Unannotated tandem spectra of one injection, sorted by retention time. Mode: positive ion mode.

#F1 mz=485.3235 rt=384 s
107.088	25
109.104	40
119.089	24
121.107	29
143.090	42
145.100	29
149.098	24
155.086	21
161.137	28
169.102	25
173.136	27
183.118	60
185.135	25
191.139	21
193.088	25
199.152	35
211.144	46
223.145	22
225.162	30
227.150	21
229.158	22
237.161	26
253.194	31
411.329	24
419.302	22
465.294	21
483.344	39
485.322	999

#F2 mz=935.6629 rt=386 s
397.309	135
398.312	54
411.326	189
412.326	81
415.318	120
416.325	50
417.325	15
429.334	235
430.340	85
431.345	22
468.368	50
469.370	18
471.309	96
472.314	32
473.322	501
474.325	131
475.330	22
482.383	97
483.385	37
485.325	217
486.325	68
487.338	999
488.342	269
489.297	40
489.340	41
491.336	17
505.348	28
507.291	19

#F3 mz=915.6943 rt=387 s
141.091	19
155.109	19
213.163	21
227.181	27
241.196	22
253.194	29
255.211	62
271.205	22
273.221	21
301.217	21
379.301	55
395.295	87
396.296	27
397.309	548
398.312	140
399.317	24
409.309	35
411.325	999
412.328	304
413.305	83
414.310	23
415.320	352
416.323	98
427.322	25
429.335	719
430.337	222
431.339	41
468.368	23

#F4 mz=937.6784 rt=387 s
397.309	14
411.325	28
412.328	26
415.317	13
429.334	29
430.339	27
471.306	68
472.309	26
473.322	396
474.326	113
475.328	17
483.385	12
485.325	22
487.338	999
488.341	296
489.342	61
491.333	15
505.349	28
507.303	10

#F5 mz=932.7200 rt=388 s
159.119	12
213.166	16
227.180	16
241.196	17
255.210	17
301.214	14
303.232	13
379.299	39
380.302	14
397.309	34
398.313	12
411.324	999
412.327	357
413.332	66
415.321	29
429.334	684
430.338	255
431.341	51
447.347	14
468.366	16
471.308	27
473.322	45
482.384	32
487.337	177
488.342	26

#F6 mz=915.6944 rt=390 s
213.166	38
227.180	28
241.192	38
253.194	34
255.211	82
271.206	26
273.221	40
379.296	64
395.292	101
396.296	35
397.307	743
398.310	220
409.312	34
409.342	36
411.324	999
412.327	341
413.308	117
414.297	36
415.318	596
416.322	139
427.318	31
429.250	40
429.333	723
430.337	232
431.328	42
455.312	58
468.369	107
471.307	53

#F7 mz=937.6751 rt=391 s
397.307	13
398.311	15
411.324	23
412.328	19
415.320	13
416.322	11
429.330	19
430.339	21
471.306	72
472.313	24
473.321	461
474.325	137
475.329	19
485.320	38
486.315	10
487.337	999
488.341	300
489.342	57
491.331	15
505.350	26
506.351	11
507.298	18

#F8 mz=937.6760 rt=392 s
397.310	14
398.314	15
411.325	24
412.326	29
415.317	10
416.317	12
429.333	26
430.338	24
471.305	68
472.311	27
473.321	450
474.326	136
475.330	23
485.320	46
486.324	16
487.337	999
488.341	297
489.337	57
490.298	11
491.321	18
505.349	26
506.351	10
507.299	20

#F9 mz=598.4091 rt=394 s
145.104	72
150.056	101
159.118	50
166.089	33
171.118	41
173.132	24
178.087	999
179.093	137
189.167	29
199.151	62
201.164	23
213.164	57
227.178	59
241.196	44
244.137	46
251.180	32
253.195	77
255.214	36
281.229	29
290.177	58
349.290	34
367.298	97
368.300	28
379.294	87
528.377	57
544.369	92
545.378	55
546.392	33

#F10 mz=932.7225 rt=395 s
395.294	34
397.309	440
398.312	143
409.299	39
411.324	709
412.326	245
413.304	51
414.305	34
415.318	467
416.323	151
425.343	31
427.324	30
429.335	725
430.339	244
431.342	46
447.346	49
468.366	185
469.371	92
471.308	264
472.311	85
473.322	999
474.325	179
482.381	275
483.386	86
485.324	138
486.329	47
487.338	677
488.341	91

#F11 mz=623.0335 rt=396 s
125.992	48
247.934	49
287.947	62
289.942	82
292.926	41
311.944	57
331.955	117
333.949	42
351.963	100
353.954	54
373.963	54
391.962	44
393.971	301
413.976	169
414.968	50
415.971	133
416.959	46
455.986	196
457.979	61
475.993	253
477.987	383
478.976	49
540.008	999
540.999	148
558.017	324
620.397	334
621.395	129
623.033	934

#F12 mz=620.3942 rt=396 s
247.936	51
248.976	49
274.932	49
289.945	89
291.939	48
292.926	49
331.951	104
333.950	45
351.960	131
373.947	58
391.984	47
393.973	198
395.966	73
397.299	57
413.932	52
413.977	198
415.976	136
416.952	62
455.986	154
457.984	55
475.993	234
477.989	359
487.340	63
539.912	75
540.006	999
541.012	94
558.012	325
620.391	433

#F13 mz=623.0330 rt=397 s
125.992	41
204.977	39
269.940	39
289.943	80
290.923	75
329.958	64
331.950	120
333.946	60
351.960	109
353.960	45
373.961	40
393.968	149
413.972	134
414.963	43
415.976	141
455.983	249
457.983	62
475.993	199
477.986	436
478.983	49
539.880	40
540.003	999
541.011	134
558.015	368
559.015	44
620.388	125
621.395	65
623.035	968

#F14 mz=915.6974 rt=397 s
141.092	25
253.194	26
255.211	86
271.205	38
273.222	38
379.298	31
395.289	166
396.298	52
397.308	999
398.310	222
399.310	35
409.337	72
410.315	31
411.323	309
412.329	92
413.303	163
414.305	44
415.320	918
416.324	233
427.320	66
427.351	50
429.333	176
430.333	48
466.352	35
468.365	336
469.368	70
471.306	87
473.327	50

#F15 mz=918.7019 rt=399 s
241.189	13
255.214	20
395.298	44
396.298	21
397.309	566
398.315	180
399.312	18
411.323	88
412.334	23
413.304	87
414.313	17
415.213	12
415.318	579
416.323	182
417.331	33
429.327	29
430.335	19
433.336	17
466.353	18
468.366	247
469.369	92
470.380	12
471.305	342
472.312	67
473.323	999
474.328	118
487.339	14
491.332	31

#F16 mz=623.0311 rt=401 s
269.941	43
274.934	45
288.935	43
289.939	76
291.938	67
331.956	113
333.952	85
351.964	108
353.951	90
373.959	57
393.969	216
395.958	54
413.981	153
415.976	183
416.955	47
455.987	121
457.980	65
475.993	183
477.990	388
478.984	88
494.000	40
540.005	999
541.009	120
558.016	309
559.011	70
620.351	54
620.398	98
623.033	932

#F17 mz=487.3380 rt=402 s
108.095	49
145.089	51
149.126	54
161.100	80
168.047	53
173.139	55
200.092	57
214.060	47
228.190	46
243.118	48
261.222	45
275.148	51
395.297	62
413.297	54
427.309	96
441.343	64
471.296	103
484.058	60
485.329	299
487.338	999

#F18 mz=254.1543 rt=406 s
98.123	836
111.114	711
119.092	682
131.062	672
183.115	941
212.145	692
213.126	999
222.152	980
235.041	672
238.175	643
252.146	980

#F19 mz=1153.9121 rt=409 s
184.074	999
185.078	67
186.076	12
473.327	12
703.445	12
703.570	231
704.576	118
705.579	31

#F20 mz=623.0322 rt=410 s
245.943	47
248.984	42
267.943	43
269.937	57
288.930	40
289.945	70
290.932	41
291.941	55
311.949	43
331.948	111
351.957	101
352.956	40
391.972	60
393.973	219
394.972	54
413.978	207
415.969	129
416.963	45
455.985	193
457.975	75
475.992	221
477.986	333
478.979	43
540.003	999
541.009	127
558.015	358
559.016	42
623.030	922

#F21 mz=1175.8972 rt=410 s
140.078	17
184.073	55
264.266	26
415.305	21
473.212	18
473.320	31
493.292	19
521.499	22
542.475	36
666.403	49
666.482	264
667.367	23
667.485	124
668.432	22
668.473	23
670.453	17
722.219	17
725.362	48
725.421	100
725.555	999
726.304	28
726.440	28
726.556	374
727.450	21
727.560	112
728.550	27
729.594	19
1025.559	26

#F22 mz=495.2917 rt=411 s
147.124	21
159.123	21
199.152	14
213.167	19
253.199	15
254.180	15
277.221	13
280.068	21
281.095	52
282.214	19
294.070	16
294.104	17
363.185	15
381.303	20
405.258	60
406.249	14
421.248	63
422.258	31
429.299	14
449.112	16
449.241	999
450.116	15
450.160	24
450.245	297
451.247	51
467.241	17
475.220	13
495.291	123

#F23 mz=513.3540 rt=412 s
129.096	54
145.106	115
149.135	103
156.047	65
169.105	58
173.132	51
183.119	49
187.146	57
213.170	62
215.123	52
229.178	65
253.205	72
255.206	60
290.227	51
319.242	51
341.283	49
347.220	56
397.304	222
398.296	57
408.222	51
415.325	68
495.301	49
513.353	999

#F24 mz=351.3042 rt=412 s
96.092	24
105.069	30
107.084	50
109.114	28
119.087	38
123.122	45
125.000	92
133.097	35
135.112	47
144.098	30
145.099	26
147.119	38
148.133	25
157.088	59
171.119	50
173.139	41
184.074	999
185.078	95
199.146	29
201.158	31
213.166	70
227.186	44
241.191	24
255.201	43
264.267	662
265.271	131
266.275	33
303.180	39

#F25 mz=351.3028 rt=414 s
95.082	20
98.980	14
107.087	15
109.107	26
112.051	17
119.096	15
125.004	98
133.107	26
139.078	15
147.119	16
158.081	15
161.137	17
180.169	14
184.074	999
185.072	51
192.179	15
193.110	23
199.129	17
211.149	27
213.161	20
217.184	15
255.214	28
256.228	23
264.268	410
265.217	18
265.271	132
267.167	14
351.304	29

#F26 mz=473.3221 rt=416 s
471.306	129
473.321	999

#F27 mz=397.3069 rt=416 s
95.089	200
105.073	268
107.090	212
119.087	133
131.087	231
133.106	250
135.116	153
145.104	477
147.116	330
149.135	136
159.119	434
161.132	188
171.119	213
173.133	289
185.132	195
187.147	136
199.154	220
213.165	399
215.181	140
227.178	252
241.198	150
253.196	176
254.204	198
255.210	233
289.215	203
315.229	150
395.292	136
397.306	999

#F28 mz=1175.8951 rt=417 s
146.987	17
184.074	67
185.069	19
199.154	18
264.272	24
265.274	34
365.329	18
457.232	17
473.316	24
521.511	41
542.401	18
542.480	55
543.501	23
555.300	21
666.481	257
667.387	27
667.492	109
668.487	42
700.548	17
725.326	31
725.394	35
725.556	999
726.357	37
726.399	32
726.463	47
726.560	551
727.561	169
728.566	34

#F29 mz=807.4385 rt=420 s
184.077	105
185.077	21
211.131	12
264.279	35
302.083	12
304.225	12
355.240	12
357.218	11
383.225	11
397.314	16
415.211	999
415.324	21
416.157	31
416.216	196
417.171	15
417.212	78
439.366	12
440.323	11
440.363	20
471.314	33
473.153	10
473.320	277
474.325	68
475.320	29
496.261	17
515.362	12
540.157	10
684.350	10

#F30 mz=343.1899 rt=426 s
95.074	25
95.093	27
96.086	25
98.981	27
105.034	32
109.109	25
112.089	32
124.996	35
125.100	31
175.001	28
175.109	25
177.050	24
184.020	26
184.075	410
187.117	24
227.003	37
233.036	24
235.160	25
263.202	32
264.183	35
264.267	231
265.268	51
269.196	28
284.288	28
325.232	35
343.190	999

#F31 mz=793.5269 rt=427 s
184.069	49
300.049	10
343.192	94
345.180	12
397.312	22
439.320	14
470.296	12
471.213	15
471.309	207
471.365	12
472.314	71
473.166	17
473.204	27
473.320	999
474.321	234
475.285	21
475.325	53
491.332	28
492.314	11
542.493	35
543.430	10
666.420	18
666.480	46
725.561	14

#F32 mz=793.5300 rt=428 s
143.091	27
184.075	281
227.176	31
343.064	23
343.191	113
344.194	25
397.309	40
471.247	33
471.312	231
472.195	22
472.259	35
472.304	53
473.212	60
473.258	200
473.322	999
474.327	361
475.307	72
491.340	34
492.324	31
493.347	34
495.326	24
542.489	62
666.467	51
667.400	28
725.573	57
726.544	23
737.519	24
744.960	22

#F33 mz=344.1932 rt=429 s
97.107	58
125.003	66
143.014	42
152.064	56
159.014	47
178.091	54
184.073	999
185.081	49
263.196	53
264.218	45
264.269	357
265.193	40
265.262	98
344.191	49

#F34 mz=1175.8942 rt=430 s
146.987	26
184.051	32
184.074	96
264.232	43
409.143	23
473.326	26
521.503	30
542.482	28
577.260	23
592.399	30
604.375	53
605.390	39
605.436	36
666.479	183
667.486	104
668.485	61
703.580	41
725.284	27
725.361	31
725.558	999
726.556	404
727.508	50
727.558	129

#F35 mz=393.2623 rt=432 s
145.102	107
159.121	135
161.132	90
166.087	61
173.132	69
194.038	62
194.072	70
198.075	71
208.084	121
216.972	61
223.068	57
237.072	57
254.054	131
255.061	64
264.275	76
287.910	65
304.113	60
306.105	146
307.136	129
333.117	64
334.112	90
335.125	118
363.080	64
363.118	155
390.119	145
391.121	999
391.274	91
393.262	174

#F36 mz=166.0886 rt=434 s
110.061	67
120.047	64
121.030	134
124.094	56
138.011	70
138.057	999
139.062	102

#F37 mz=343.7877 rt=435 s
109.096	41
116.996	39
184.075	999
185.070	55
264.270	659
265.273	150
318.061	45

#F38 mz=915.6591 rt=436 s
157.069	88
184.076	84
365.283	104
375.261	130
379.286	86
393.277	905
394.287	212
397.306	817
398.314	264
411.287	999
412.262	101
412.292	179
413.278	150
413.311	157
415.312	370
429.244	149
429.294	536
430.299	103
447.309	173
471.305	179
472.312	86
473.333	272
807.589	108
808.606	81
825.605	83
826.609	87
843.615	181
861.616	80

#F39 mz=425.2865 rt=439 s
105.076	75
107.094	78
133.110	70
135.069	55
145.101	88
148.120	105
149.139	83
165.093	70
167.108	55
173.133	124
183.149	55
187.151	68
189.027	102
195.093	105
201.168	137
211.153	125
213.166	101
239.171	64
251.186	60
252.184	58
253.194	100
255.089	59
255.208	110
271.204	73
365.331	59
423.193	69
423.268	252
425.284	999

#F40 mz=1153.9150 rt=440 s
184.075	999
185.079	70
264.260	20
502.478	12
520.514	23
666.496	13
668.516	12
685.573	11
703.575	152
704.583	134
705.582	27
726.567	12

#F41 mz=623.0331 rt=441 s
125.993	43
204.975	57
269.937	87
285.950	50
289.941	83
291.945	58
292.923	47
309.939	60
329.966	49
331.954	194
333.956	57
351.948	82
353.958	46
373.962	44
393.968	245
413.975	174
414.969	49
415.972	165
455.985	201
457.976	64
475.995	262
477.988	444
478.982	48
540.005	933
541.010	125
558.014	263
559.019	70
623.036	999

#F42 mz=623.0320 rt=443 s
168.004	34
269.933	50
274.937	37
287.947	37
289.936	49
311.945	33
331.957	127
332.962	34
351.951	69
353.954	33
354.947	41
373.969	76
391.974	60
393.971	151
395.962	55
413.978	107
415.969	117
416.960	34
455.986	206
457.980	58
475.996	203
477.987	354
478.972	49
540.007	999
541.005	108
558.018	287
559.013	36
623.030	703

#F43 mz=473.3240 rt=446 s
134.995	7
145.098	13
159.112	11
161.016	8
163.153	7
178.085	7
200.953	6
249.163	8
354.410	6
455.289	6
471.231	11
471.304	142
473.320	999

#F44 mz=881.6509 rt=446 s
125.099	87
211.151	83
251.181	125
253.194	320
254.201	86
255.209	198
271.205	278
273.226	75
279.213	72
297.218	77
319.247	89
361.289	576
362.291	156
379.299	999
380.302	387
381.307	77
395.291	317
396.293	97
397.310	509
398.317	146
413.306	234
414.310	70
415.317	151
755.569	74
791.591	110
809.550	73
809.615	126
827.620	100

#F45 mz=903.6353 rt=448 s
184.077	8
255.204	6
301.214	7
379.289	9
395.284	8
397.200	7
397.307	109
398.244	6
398.312	36
399.314	7
413.293	10
414.304	8
415.318	83
416.326	22
471.305	7
473.324	16
474.333	8
485.340	7
901.617	19
903.634	999

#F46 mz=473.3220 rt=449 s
109.047	6
161.136	5
251.046	44
307.058	8
307.109	48
308.118	7
363.102	8
363.172	26
364.174	6
455.309	5
471.218	15
471.308	119
473.320	999

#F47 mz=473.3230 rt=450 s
95.095	7
148.118	6
152.152	9
178.087	11
250.978	9
251.048	196
252.032	11
257.135	8
288.163	10
296.108	7
302.175	15
307.108	161
308.114	16
334.196	26
363.113	7
363.172	81
364.175	29
413.298	6
419.213	12
455.291	9
471.191	10
471.311	137
473.323	999

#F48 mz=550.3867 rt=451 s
150.056	127
151.062	13
178.088	999
179.089	135
180.098	13
184.069	19

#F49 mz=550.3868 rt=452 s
140.878	30
150.056	234
155.994	23
159.069	21
178.036	24
178.088	999
179.088	159
180.099	31
195.101	27
225.100	23
256.214	30
313.157	21
331.222	30
357.102	21
415.315	23
495.295	40
505.312	31
547.391	27
548.430	20

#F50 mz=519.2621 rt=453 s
120.098	70
153.056	54
184.079	64
217.201	78
253.171	57
363.212	54
385.313	92
399.307	78
429.300	57
463.300	74
516.393	154
517.362	76
517.409	84
519.259	999

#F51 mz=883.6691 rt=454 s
251.180	139
253.194	350
255.209	158
281.227	118
297.219	130
315.228	103
361.287	688
362.289	303
363.306	157
379.299	999
380.295	311
381.311	189
395.292	183
397.310	869
398.315	211
399.327	91
413.313	127
415.318	223
495.314	80
757.599	165
775.601	207
776.582	102
793.554	89
793.617	211
794.612	96
811.626	190
812.627	100
829.625	125

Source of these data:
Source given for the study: animalia
Acquired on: maXis
Preparation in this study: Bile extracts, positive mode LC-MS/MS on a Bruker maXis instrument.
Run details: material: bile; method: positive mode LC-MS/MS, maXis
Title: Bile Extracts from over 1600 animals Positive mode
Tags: Bile Acids, Animals, Bile Salts
Repository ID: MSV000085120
